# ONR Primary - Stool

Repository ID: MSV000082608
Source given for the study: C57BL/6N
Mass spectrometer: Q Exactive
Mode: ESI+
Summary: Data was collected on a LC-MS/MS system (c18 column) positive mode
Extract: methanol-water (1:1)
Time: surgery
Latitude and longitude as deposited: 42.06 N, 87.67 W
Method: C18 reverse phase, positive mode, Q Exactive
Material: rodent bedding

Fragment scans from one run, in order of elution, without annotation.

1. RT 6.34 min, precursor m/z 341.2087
#ProductMz	Rel. Int.
62.982	14
323.197	42
324.199	5
341.207	100

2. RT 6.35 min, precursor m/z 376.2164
#ProductMz	Rel. Int.
306.154	5
317.179	44
333.144	5
334.150	53
335.152	33
335.189	100
335.221	24
336.191	5
352.164	5
353.198	18

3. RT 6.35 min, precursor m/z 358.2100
#ProductMz	Rel. Int.
317.178	45
318.182	5
335.189	100
336.193	10
353.200	15
358.205	8

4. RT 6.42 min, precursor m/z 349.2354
#ProductMz	Rel. Int.
81.070	6
91.054	7
95.086	7
107.085	6
121.101	7
199.148	7
201.164	9
257.189	9
259.240	5
271.206	8
285.185	11
303.194	7
318.856	6
349.235	100

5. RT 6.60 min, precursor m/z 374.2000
#ProductMz	Rel. Int.
333.173	60
334.174	8
351.184	100
352.187	9
369.197	21

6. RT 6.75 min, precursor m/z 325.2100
#ProductMz	Rel. Int.
55.055	5
57.070	5
69.070	11
71.086	11
81.070	12
248.136	6
307.189	8
325.214	100

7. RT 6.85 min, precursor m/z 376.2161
#ProductMz	Rel. Int.
253.111	5
335.189	58
353.200	100
354.202	9
371.211	13

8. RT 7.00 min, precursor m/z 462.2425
#ProductMz	Rel. Int.
375.185	35
376.187	4
393.195	100
394.199	10
398.200	18
416.211	26

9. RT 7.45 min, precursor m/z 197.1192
#ProductMz	Rel. Int.
72.937	32
73.938	5
74.938	8
91.054	37
113.964	100
114.965	43
115.964	82
131.974	58
132.958	4
132.977	26
133.975	30

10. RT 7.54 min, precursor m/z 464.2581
#ProductMz	Rel. Int.
347.190	10
373.168	24
377.200	34
391.178	26
395.210	100
396.213	16
400.217	30
401.219	4
418.227	42

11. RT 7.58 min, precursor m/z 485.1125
#ProductMz	Rel. Int.
79.959	4
81.070	6
93.070	6
438.111	5
485.113	100

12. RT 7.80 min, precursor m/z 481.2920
#ProductMz	Rel. Int.
355.224	34
356.228	2
465.934	1
481.292	100

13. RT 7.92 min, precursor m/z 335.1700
#ProductMz	Rel. Int.
72.937	7
128.953	6
333.150	41
335.166	100

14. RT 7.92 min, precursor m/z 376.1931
#ProductMz	Rel. Int.
331.137	5
333.150	18
335.166	100
336.169	11

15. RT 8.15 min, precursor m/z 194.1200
#ProductMz	Rel. Int.
58.066	19
71.952	4
111.968	19
112.967	7
129.979	8
130.966	6
135.044	69
148.977	14
194.117	100

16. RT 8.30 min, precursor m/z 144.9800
#ProductMz	Rel. Int.
62.929	20
103.956	10
121.966	100
144.982	4

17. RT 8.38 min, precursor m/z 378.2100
#ProductMz	Rel. Int.
70.958	5
72.937	5
90.948	5
193.809	4
217.865	4
333.154	8
335.167	64
336.173	5
337.182	100
338.186	16
355.193	95
356.195	4

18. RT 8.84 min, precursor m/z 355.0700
#ProductMz	Rel. Int.
61.011	8
73.047	43
75.026	7
79.021	15
91.057	100
93.037	14
95.016	21
117.073	10
131.089	11
268.978	12
285.009	56
286.010	7
303.020	7
355.070	36

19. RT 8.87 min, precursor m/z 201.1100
#ProductMz	Rel. Int.
50.977	66
66.922	66
119.957	81
157.077	85
160.087	100

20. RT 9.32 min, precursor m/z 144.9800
#ProductMz	Rel. Int.
62.929	22
103.955	10
121.966	100
144.982	5

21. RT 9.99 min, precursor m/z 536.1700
#ProductMz	Rel. Int.
73.047	8
91.057	21
149.045	14
167.056	39
223.064	5
225.043	4
239.095	9
281.050	11
283.031	5
299.061	100
300.061	9
344.977	13
359.031	9
415.036	12

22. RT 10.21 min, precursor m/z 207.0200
#ProductMz	Rel. Int.
115.964	100
133.975	37
156.991	5
165.991	7
184.001	12

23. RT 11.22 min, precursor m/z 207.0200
#ProductMz	Rel. Int.
115.964	100
116.972	6
133.975	33
165.991	6
184.002	10

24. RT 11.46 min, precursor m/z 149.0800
#ProductMz	Rel. Int.
108.056	17
121.076	7
142.984	4
149.082	100

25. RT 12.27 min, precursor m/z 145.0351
#ProductMz	Rel. Int.
62.929	9
84.960	20
97.008	9
103.955	4
121.966	43
122.019	100
